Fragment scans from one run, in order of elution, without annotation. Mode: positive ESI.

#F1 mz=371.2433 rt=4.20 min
strong (>30%): 371.2441
medium (5-30%): 125.0941 127.1084 189.1087
weak (<5%): 98.0982 107.0790 109.0978 117.9973 149.0570 157.0869 177.1665 190.1098 213.1307 227.1308 233.1483 245.0686 257.0438 261.0402 276.1466 287.1566 312.2403 319.0990 329.0201 349.2721 361.1524 362.6731 369.1316 369.2969

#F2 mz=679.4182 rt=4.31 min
strong (>30%): 337.1064 365.1356 366.1404 679.4202
medium (5-30%): 677.3350 677.3964 677.4365
weak (<5%): 123.0375 142.0904 281.1353 317.2042 319.1167 329.1252 339.1253 363.2014 364.3260 365.2265 367.1433 425.2036 436.1493 436.7375 450.3674 453.2012 491.3148 507.3124 631.3679 641.0027 661.3523

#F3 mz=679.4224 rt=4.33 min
strong (>30%): 337.1057 365.1336 366.1440 679.4171
medium (5-30%): 151.1078 338.1208 405.1683 472.8006 661.4341 676.4084 677.3797 677.4206
weak (<5%): 127.0690 143.1134 183.1419 184.1205 257.1816 274.1514 363.2014 367.1437 371.2127 387.1858 394.7339 444.1671 491.2923 595.3248 623.3879 676.3723

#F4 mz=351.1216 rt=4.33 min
strong (>30%): 351.1233
medium (5-30%): 349.2016
weak (<5%): 75.0202 81.0262 95.0729 119.0490 139.1073 148.1058 167.0692 177.0886 181.0837 208.1099 227.9322 233.0886 235.1379 237.1463 267.1625 278.2197 279.1588 301.0895 305.1740 308.2281 317.1057 327.1638 329.2068 331.2044 338.8884 342.1674

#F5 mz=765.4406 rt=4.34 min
strong (>30%): 765.4351
medium (5-30%): 169.0796 353.2032 367.1505 415.2348 521.2173 552.3786 576.3795 579.3482 763.4212 763.4675
weak (<5%): 155.1038 216.1237 250.1862 265.1792 327.1521 328.1581 334.1980 427.2374 449.1245 459.2302 519.3327 541.7330 567.1797 587.7484 621.0564 744.7223 762.4298

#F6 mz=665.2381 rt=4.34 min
strong (>30%): 337.1065 351.1209
medium (5-30%): 209.1189 338.1042 349.2028 351.0739 352.1234 353.1313 365.1393 663.3734 663.4332 663.4724
weak (<5%): 90.0536 187.1094 277.1603 309.1737 315.0246 363.1176 371.1664 371.2150 399.2260 415.2332 442.2607 448.3044 454.3819 533.3016 583.3676 615.3994

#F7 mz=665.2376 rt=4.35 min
strong (>30%): 337.1074 351.1216
medium (5-30%): 184.0920 338.1126 351.1725 352.1254 357.1510 389.1793 662.3820 663.3449 663.4146
weak (<5%): 117.0703 191.1015 239.1423 255.0452 283.1964 326.7140 331.1869 336.7935 352.2195 355.2791 365.1376 370.1890 385.1858 476.0724 597.1264 658.3958 661.4023

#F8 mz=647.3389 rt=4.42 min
strong (>30%): 337.1050
medium (5-30%): 333.2064 338.1036 647.3461
weak (<5%): 81.0637 147.1040 171.1074 191.1317 201.1632 224.1268 319.2213 331.1550 335.2176 336.1994 337.0441 337.2284 338.2436 375.2594 404.2628 424.2529 443.1877 452.3241 586.3801 631.3802 644.0204 644.4405 645.3735 645.4188

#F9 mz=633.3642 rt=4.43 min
strong (>30%): 337.1026 338.1063
medium (5-30%): 141.1689 146.0917 163.1107 195.0998 224.1495 311.2037 317.2167 319.2275 321.1349 321.2256 323.1784 337.2356 343.1778 365.1374 365.2100 390.2486 395.2659 431.3630 437.1113 449.2559 457.7482 480.1479 503.3102 601.3056 630.3550 631.3472

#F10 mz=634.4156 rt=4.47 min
strong (>30%): 365.1348 454.3540 455.3560
medium (5-30%): 103.0670 142.0813 143.1058 149.0516 154.0850 172.0953 227.1340 319.2148 337.1046 366.1406 367.1392 382.2058 424.3495 436.3448 437.3492 456.3619 472.3665 585.3750 616.4047 617.3929 631.3601 632.3438
weak (<5%): 419.2298 426.3448 484.7115

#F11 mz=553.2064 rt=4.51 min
strong (>30%): 553.2075
medium (5-30%): 149.0556 550.3486 551.3300 551.5663
weak (<5%): 105.0207 111.1149 150.0617 171.1169 181.0843 207.7873 248.8267 267.1782 294.2055 324.2345 333.1006 345.2172 353.2165 383.2511 387.1865 404.6764 455.2681 457.2464 495.1674 535.3523 537.3601 550.6262 551.6498

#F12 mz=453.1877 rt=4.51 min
strong (>30%): 215.1055 217.1168 219.1638 289.1606 307.7411 329.1731 347.1880 348.1917 397.2886 433.7307 435.2774 451.2774
medium (5-30%): 83.0814 111.0495 120.0504 133.0974 161.9774 194.1312 206.9914 263.2255 268.1292 284.1750 330.1800 427.1940 429.0600 434.3027 436.3187 451.3631

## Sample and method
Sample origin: Homo sapiens
Mass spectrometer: maXis
Run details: material: skin; clinical group: healthy
Dataset: DrugMetabolism
Keywords: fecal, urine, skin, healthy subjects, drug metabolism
